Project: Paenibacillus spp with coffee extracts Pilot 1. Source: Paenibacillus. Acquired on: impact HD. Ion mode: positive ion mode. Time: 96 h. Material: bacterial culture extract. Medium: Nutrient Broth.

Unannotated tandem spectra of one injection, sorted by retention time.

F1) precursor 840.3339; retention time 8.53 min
409.2586 5
686.4424 11
686.8035 5
687.4462 6
706.4786 9
706.8190 9
784.1982 7
784.5389 9
784.8721 5
794.5307 7
794.7829 4
795.0322 5
795.2874 4
813.8891 7
817.0453 4
817.3007 5
818.2239 5
837.5696 71
837.9047 100
838.2401 91
838.5755 36
840.3347 64

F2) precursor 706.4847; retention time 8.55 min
117.0567 1
175.1066 1
389.2401 1
409.2566 1
447.2841 1
467.3035 1
495.2613 1
496.3270 1
551.3269 1
607.3880 1
608.3939 1
663.4524 1
664.4583 1
686.8041 4
687.1368 4
687.4699 2
687.7988 1
688.1431 1
703.4243 1
704.4283 1
706.4846 100

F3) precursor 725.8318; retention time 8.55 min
685.4379 100
686.4412 46
687.4453 10
705.8124 2
706.1491 13
706.4837 13
706.8193 7
707.1516 3
725.8309 33

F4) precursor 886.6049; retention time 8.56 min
706.1520 6
706.8137 6
837.5705 6
837.9055 8
838.2491 6
840.0843 12
840.3290 19
840.5858 20
840.8368 15
841.0807 9
869.0970 6
869.3572 17
869.6024 13
869.8573 12
870.3577 6
883.6164 17
883.8657 34
884.1201 30
884.3682 24
884.6136 12
884.8768 6
886.6037 100

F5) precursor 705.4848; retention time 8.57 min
117.0569 9
175.1074 6
233.1543 6
380.2367 5
389.2455 6
409.2572 7
438.2808 7
447.2858 7
467.3020 10
495.2619 5
525.3508 5
551.3282 10
607.3911 13
621.4208 6
663.4530 11
686.8031 25
687.1371 26
687.4708 16
687.8038 7
702.1448 8
703.4247 8
705.4776 100

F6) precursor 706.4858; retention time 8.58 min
117.0577 1
157.0739 1
186.0994 1
233.1548 1
380.2347 1
389.2454 1
438.2817 1
447.2855 1
467.3047 1
525.3485 1
551.3266 1
607.3899 1
663.4559 1
686.8021 2
687.1393 2
687.4733 2
687.8087 1
706.4850 100

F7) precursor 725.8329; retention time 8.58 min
685.4385 100
686.4419 48
687.4461 11
706.1501 20
706.4862 21
706.8187 11
707.1511 6
707.4807 3
722.2356 2
725.8324 59

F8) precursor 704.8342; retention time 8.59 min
117.0568 40
175.1075 41
233.1547 41
389.2420 67
409.2581 55
438.2800 57
447.2857 68
448.2910 42
467.3060 53
496.3203 43
505.3301 50
551.3270 37
607.3917 52
642.4348 38
663.4529 52
679.4572 36
686.8053 100
687.1343 80
687.4722 45
701.4713 66
701.8121 49
702.1475 43

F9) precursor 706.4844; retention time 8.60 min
117.0566 1
186.0994 1
389.2436 1
409.2596 1
438.2821 1
447.2859 1
496.3247 1
551.3245 1
607.3904 1
663.4544 1
679.4637 1
686.7996 1
687.1368 1
687.4706 1
703.4276 1
706.4836 100

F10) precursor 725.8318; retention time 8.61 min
685.4362 100
686.4402 47
687.4430 11
706.1499 22
706.4832 21
706.8198 13
707.1512 7
707.4833 3
722.2286 3
725.8307 71

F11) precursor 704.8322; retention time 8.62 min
117.0565 85
157.0760 45
175.1066 79
186.1004 50
233.1547 54
313.1863 69
389.2382 71
409.2591 93
438.2800 94
438.7831 45
447.2859 68
467.3016 85
496.3292 71
554.3635 55
563.3740 45
607.3871 64
663.4518 44
686.8020 68
687.1400 64
701.4756 100
701.8082 79
702.1459 46

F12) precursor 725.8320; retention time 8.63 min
559.5129 2
685.4359 100
686.4402 46
687.4435 12
706.1490 27
706.4834 26
706.8167 15
707.1519 7
707.4866 5
722.2359 2
722.4852 2
725.8306 87

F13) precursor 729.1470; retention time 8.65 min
685.4370 99
686.4400 52
687.4432 12
706.1491 43
706.4844 44
706.8187 27
707.1529 11
707.4872 4
725.4960 46
725.8315 100
726.1654 71
726.5005 32
726.8334 12
727.1716 4

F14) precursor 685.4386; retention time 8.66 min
685.4377 100

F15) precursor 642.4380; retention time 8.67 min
104.9558 1
132.9548 2
157.0927 3
186.9714 3
266.8721 1
323.1424 1
400.2498 1
487.3177 1
559.5146 19
560.5243 5
622.7850 1
628.0895 2
639.4142 3
640.4442 1
642.4365 100

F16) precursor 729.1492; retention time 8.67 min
685.4379 95
686.4409 50
687.4442 12
706.1509 41
706.4848 44
706.8192 24
707.1534 11
707.4865 6
725.4984 52
725.8333 100
726.1671 79
726.5008 38
726.8360 16
727.1708 4

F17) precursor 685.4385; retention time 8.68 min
519.2603 1
685.4382 100

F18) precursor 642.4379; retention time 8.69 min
99.0426 1
104.9566 2
157.0933 2
162.0224 1
186.9707 2
206.1149 1
371.2272 1
559.5154 14
560.5198 4
561.5181 1
628.7512 1
639.3555 1
639.4068 2
640.4176 2
642.4379 100

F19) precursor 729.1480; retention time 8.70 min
685.4385 78
686.4420 41
687.4457 9
706.1501 33
706.4855 35
706.8192 19
707.1530 10
707.4877 4
725.1624 2
725.4980 49
725.8330 100
726.1669 76
726.5007 33
726.8369 13
727.1725 4

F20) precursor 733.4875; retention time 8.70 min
696.4646 2
706.1501 80
706.4838 100
706.8203 64
707.1541 60
707.4882 23
707.8181 9
708.1589 2
710.7178 3
710.9768 2
730.1514 3
730.4949 4
730.8208 5
731.1614 4
733.4927 8

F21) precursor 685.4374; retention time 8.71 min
519.2537 1
685.4372 100

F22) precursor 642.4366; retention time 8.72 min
157.0944 4
186.9719 2
559.5158 13
560.5224 6
561.5226 2
639.3926 3
640.4207 2
642.4367 100

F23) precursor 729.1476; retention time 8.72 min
685.4375 71
686.4412 37
687.4467 7
706.1496 30
706.4836 32
706.8187 19
707.1516 9
707.4851 3
725.4968 51
725.8309 100
726.1658 77
726.4995 37
726.8362 14
727.1677 4

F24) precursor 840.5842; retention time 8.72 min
706.1484 14
706.4867 18
706.8209 20
707.1525 12
725.4974 22
725.8411 13
726.1630 11
758.0103 10
784.1976 12
794.5320 11
794.7777 15
795.0356 16
795.2777 21
795.5332 12
823.2311 11
837.2328 13
837.5684 75
837.9062 84
838.2401 74
838.5703 29
838.9170 13
840.5839 100

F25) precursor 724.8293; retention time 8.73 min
685.4368 100
686.4415 44
687.4452 8
706.1484 21
706.4840 22
706.8192 14
707.1533 6
707.4842 2
721.1606 6
721.4875 9
721.7341 9
721.8286 4
721.9839 11
722.2338 6
722.4835 4
724.8264 26

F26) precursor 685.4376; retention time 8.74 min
519.2574 1
661.4536 1
685.4368 100

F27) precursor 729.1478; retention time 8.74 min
685.4369 64
686.4407 35
687.4434 8
706.1492 25
706.4841 26
706.8175 15
707.1520 8
707.4850 3
725.4955 53
725.8308 100
726.1656 84
726.4997 34
726.8348 13
727.1713 6

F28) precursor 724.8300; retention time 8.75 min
559.5128 2
685.4367 100
686.4404 46
687.4420 9
706.1478 15
706.4819 21
706.8180 12
707.1522 5
707.4921 2
721.1583 3
721.4849 8
721.7329 10
721.8292 3
721.9819 10
722.2336 7
722.4861 2
722.7289 2
724.8274 26

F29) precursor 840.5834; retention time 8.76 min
512.6671 9
687.4457 9
706.1516 14
706.4860 20
706.8182 9
707.1511 11
725.5016 12
725.8333 17
726.1652 13
789.2094 9
794.5297 16
794.7764 24
795.0344 18
795.5323 9
820.5470 9
822.8950 9
837.5654 58
837.9032 61
838.2380 47
838.5740 35
838.9094 11
840.5817 100

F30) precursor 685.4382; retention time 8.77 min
186.9699 1
519.2576 1
661.7849 1
685.4368 100

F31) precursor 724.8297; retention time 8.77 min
467.3053 2
685.4382 100
686.4417 42
687.4454 8
706.1523 17
706.4854 17
706.8215 10
707.1531 4
721.4885 10
721.7347 11
721.9845 11
722.2332 7
722.4832 5
722.7343 2
724.8273 26

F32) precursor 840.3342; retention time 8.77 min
409.2608 8
686.4436 12
706.1473 11
706.4824 11
706.8137 9
725.5005 14
725.8303 11
726.1648 13
726.5068 9
784.5380 9
789.2053 10
794.5318 16
794.7780 18
795.0367 16
795.7863 9
820.2993 13
823.2221 8
837.5714 50
837.9048 55
838.2353 58
838.5750 21
840.3333 100

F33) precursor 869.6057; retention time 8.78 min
706.1470 11
706.4826 19
706.8148 9
725.4991 10
725.8318 9
794.7757 9
808.2210 16
808.5464 10
808.8810 13
831.3073 11
831.5618 10
855.0956 14
855.3417 10
865.8469 16
866.1039 18
866.3543 15
866.5915 15
866.9180 13
867.2540 12
867.5823 18
868.0826 13
869.6064 100

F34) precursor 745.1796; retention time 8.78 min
117.0573 3
389.2386 3
685.4412 3
706.1484 6
706.4842 6
706.8167 6
715.4843 3
715.8132 5
721.4927 3
721.7388 5
721.9742 3
724.8224 9
725.1597 9
725.4966 51
725.8338 48
726.1667 28
726.5017 13
726.8357 5
741.5132 4
741.8448 3
743.4943 5
745.1795 100

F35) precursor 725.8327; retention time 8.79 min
186.0990 1
389.2402 1
409.2585 1
438.2822 1
467.3052 1
496.3293 1
685.4376 47
686.4407 21
687.4450 5
706.1486 9
706.4834 7
706.8224 5
707.1510 3
722.2341 3
722.4853 1
725.8322 100

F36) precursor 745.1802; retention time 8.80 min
99.0452 2
380.2378 3
447.2894 2
706.1503 4
706.4874 6
706.8182 5
715.8233 3
716.1481 2
721.4789 2
721.7374 4
721.9791 3
722.2271 2
724.8245 6
725.1627 7
725.4967 52
725.8313 48
726.1661 23
726.4996 10
726.8308 7
741.5089 6
743.4947 3
745.1796 100

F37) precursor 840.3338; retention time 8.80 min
686.4462 15
706.1517 9
706.4793 15
725.4980 12
725.8277 24
726.1627 12
726.5049 11
744.8442 9
758.2616 9
794.5286 16
794.7805 21
795.0297 19
795.2859 15
820.0435 9
820.2980 14
820.7990 14
836.9003 10
837.5714 42
837.9058 53
838.2379 45
838.5751 21
840.3292 100

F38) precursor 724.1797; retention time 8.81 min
467.3029 2
685.4379 100
686.4426 36
687.4455 8
706.1504 11
706.4834 9
706.8199 5
720.8250 3
721.1608 4
721.4828 11
721.7339 15
721.9828 10
722.2307 8
722.4857 5

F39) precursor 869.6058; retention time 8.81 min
706.1469 8
725.4987 13
725.8326 17
808.2131 12
808.5528 14
808.8916 11
831.5665 8
854.5934 8
854.8469 16
855.0946 10
855.3428 9
865.8497 17
866.1049 18
866.3558 22
866.5955 13
866.9167 16
867.2635 9
867.5780 15
867.8345 8
867.9188 7
868.0757 11
869.6026 100

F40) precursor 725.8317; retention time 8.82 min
117.0562 1
389.2420 1
438.2797 1
447.2834 1
685.4363 39
686.4409 20
687.4436 5
706.1481 4
706.4830 5
706.8180 3
707.1529 1
707.4805 1
721.9836 1
722.2365 1
722.4817 2
722.7332 1
725.8310 100

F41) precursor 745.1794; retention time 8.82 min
175.1063 2
186.1025 2
438.2832 3
685.4507 2
703.4294 2
706.1561 3
706.4857 2
715.8112 2
721.7269 3
721.9788 3
724.8253 3
725.1587 4
725.4947 37
725.8296 36
726.1658 18
726.4969 8
726.8251 4
727.1674 2
741.1845 2
741.5078 3
743.5057 2
745.1785 100

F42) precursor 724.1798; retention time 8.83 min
409.2586 2
685.4369 100
686.4409 39
687.4443 8
706.1498 7
706.4871 6
706.8199 3
721.1628 3
721.4826 9
721.7303 15
721.9808 13
722.2315 9
722.4788 4

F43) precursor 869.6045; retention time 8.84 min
551.3690 10
706.8113 9
725.4991 12
725.8286 15
726.1613 9
808.2188 11
808.5538 14
808.8867 14
831.2949 12
831.5508 9
854.8418 14
855.0912 19
855.3478 11
855.5852 9
865.8421 13
866.1021 24
866.3447 18
866.6022 10
866.9207 17
867.2584 14
867.5920 19
869.6030 100

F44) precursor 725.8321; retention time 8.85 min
117.0575 1
175.1058 1
380.2375 1
389.2406 1
447.2872 1
467.3022 1
685.4366 37
686.4407 17
687.4440 4
706.1483 3
706.4839 3
706.8203 2
707.1455 1
721.9821 1
722.2333 2
722.4847 1
725.8310 100

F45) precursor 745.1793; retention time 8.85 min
117.0570 2
186.0999 1
438.2795 2
685.4376 1
706.1572 1
706.4832 2
710.9703 1
715.8135 1
721.9835 2
724.8179 2
725.1587 3
725.2396 1
725.4957 31
725.7302 1
725.8310 33
726.1642 17
726.4999 8
726.8271 2
741.5123 4
741.8489 2
743.4982 3
745.1780 100

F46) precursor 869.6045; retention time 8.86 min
725.4999 20
725.8287 21
726.1641 12
808.2195 15
808.5533 19
808.8861 12
809.2219 9
831.3060 11
831.5520 12
854.8439 17
855.0984 19
855.3412 15
865.8542 17
866.1009 23
866.3499 17
866.5967 18
866.9135 14
867.2498 18
867.5942 13
867.9244 13
868.0792 13
869.6057 100

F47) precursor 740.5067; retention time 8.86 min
175.1055 4
186.0981 7
313.1834 5
380.2328 4
389.2373 4
438.2827 5
447.2859 6
496.3260 5
661.4511 4
670.4570 4
715.4755 3
721.4744 8
721.7379 5
721.9777 3
722.4735 4
725.5052 4
736.7455 7
736.9922 12
737.2433 4
737.4998 6
738.5079 5
740.5068 100

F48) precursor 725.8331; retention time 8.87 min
117.0567 1
175.1067 1
186.1013 1
380.2350 1
389.2403 1
438.2849 1
447.2894 1
467.3053 1
496.3246 1
525.3501 1
685.4385 30
686.4406 15
687.4429 3
706.1476 2
706.4889 1
706.8212 1
722.2379 1
722.4840 1
725.8324 100

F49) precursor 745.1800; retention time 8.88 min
117.0582 1
409.2568 1
438.2833 2
447.2867 1
467.3013 1
505.3309 1
621.4148 1
699.9785 1
721.7298 2
721.9869 2
724.8281 2
725.1646 2
725.4984 31
725.8318 33
726.1663 19
726.5007 12
726.8298 3
737.5018 1
741.5102 2
741.8361 2
743.4954 1
745.1801 100

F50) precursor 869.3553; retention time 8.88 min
725.4941 21
725.8323 24
726.1667 16
726.5056 10
744.8422 10
808.2192 21
808.5526 24
809.2158 13
831.2999 9
854.5870 12
854.8449 19
855.0999 16
855.3495 18
865.6001 14
865.8472 29
866.1041 26
866.3552 19
866.5962 17
866.9276 9
867.2562 19
867.5859 27
869.3534 100

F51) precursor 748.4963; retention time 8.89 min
685.4354 3
725.4966 39
725.8311 46
726.1681 28
726.5018 12
726.8350 5
744.5064 2
744.8452 59
745.1794 100
745.5143 73
745.8488 37
746.1838 13
746.5200 6

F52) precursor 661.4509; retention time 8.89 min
115.0425 2
157.0941 3
176.0413 4
186.9702 4
429.2710 2
495.2584 7
551.3254 4
552.3209 3
591.4876 3
607.3896 4
658.1127 2
659.4374 2
661.4510 100

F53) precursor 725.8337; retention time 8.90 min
117.0583 1
175.1073 1
186.0986 1
389.2447 1
409.2606 1
447.2855 1
467.3018 1
496.3239 1
554.3696 1
563.3787 1
679.4610 1
685.4376 25
686.4412 12
687.4434 3
706.1492 1
706.4831 1
722.2332 1
722.4884 1
722.7325 1
725.8328 100

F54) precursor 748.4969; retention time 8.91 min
685.4387 3
725.4979 40
725.8314 44
726.1662 30
726.5022 13
726.8352 6
744.5060 2
744.8455 56
745.1801 100
745.5142 72
745.8469 35
746.1846 15
746.5165 8

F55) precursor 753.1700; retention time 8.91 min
685.4402 21
686.4391 12
687.4425 4
706.1484 5
706.4902 4
724.8298 4
725.4980 91
725.8304 100
726.1653 75
726.4996 39
726.8336 29
727.1660 7
736.2499 3
736.4955 4
749.5130 6
749.8394 7
750.1753 12
750.4983 5
750.7679 5
750.8459 3
751.0029 7
751.2480 8

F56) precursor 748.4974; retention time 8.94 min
725.4968 40
725.8329 41
726.1663 26
726.5010 13
726.8321 4
744.5090 3
744.8467 63
745.1805 100
745.5149 72
745.8503 33
746.1860 13
746.5176 6

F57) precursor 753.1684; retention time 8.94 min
685.4376 18
686.4412 11
687.4467 3
710.4810 5
711.2209 3
725.4988 84
725.8318 100
726.1672 70
726.5029 35
726.8367 21
727.1693 8
735.1671 3
736.2437 4
736.5016 3
749.5025 4
749.8383 5
749.9152 3
750.1782 4
750.5044 7
750.7575 9
751.0022 4
751.4976 3

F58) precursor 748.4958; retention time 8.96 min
725.4987 36
725.8327 41
726.1678 25
726.5014 12
726.8370 6
744.5032 2
744.8461 62
745.1805 100
745.5146 71
745.8491 36
746.1837 15
746.5189 7

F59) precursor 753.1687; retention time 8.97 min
88.0731 3
685.4364 16
686.4410 12
710.4839 3
710.7262 4
711.2290 4
725.4968 91
725.8323 100
726.1657 74
726.5009 46
726.8347 30
727.1684 10
734.8260 4
735.9890 5
736.2446 4
749.8325 3
750.1725 3
750.5037 7
750.7535 11
751.0027 6
751.2484 6
751.4984 5

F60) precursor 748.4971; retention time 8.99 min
725.4963 38
725.8318 38
726.1650 25
726.5008 11
726.8383 5
744.8455 64
745.1793 100
745.5140 76
745.8491 38
746.1835 13
746.5172 5
746.9102 2

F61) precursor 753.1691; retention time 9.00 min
88.0735 3
685.4359 11
686.4416 8
725.4970 80
725.8329 100
726.1669 62
726.5013 34
726.8354 18
727.1720 9
727.5071 3
734.8297 4
736.2422 3
736.4996 6
736.7393 3
749.5120 5
749.8458 3
750.1762 5
750.5021 9
750.7531 8
751.0031 10
751.2592 9
751.5017 6

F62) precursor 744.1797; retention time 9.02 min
175.1074 4
371.2342 4
409.2543 3
447.2885 4
467.3076 4
525.3537 3
563.3747 4
583.3863 3
699.7090 3
725.2367 6
725.5004 76
725.7316 6
725.8342 100
726.1694 58
726.5036 27
726.8417 9
740.5089 25
740.7457 3
740.8424 17
741.1758 9
741.5201 5
744.1768 75

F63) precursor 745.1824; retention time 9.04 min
117.0584 1
157.0751 1
380.2377 1
389.2408 1
447.2876 1
467.3028 1
467.8129 1
496.3265 1
505.3304 1
525.3422 1
563.3768 1
699.9739 1
725.2471 1
725.4991 25
725.7397 1
725.8348 21
725.9844 1
726.1681 12
726.5023 7
726.8358 2
743.4886 1
745.1813 100
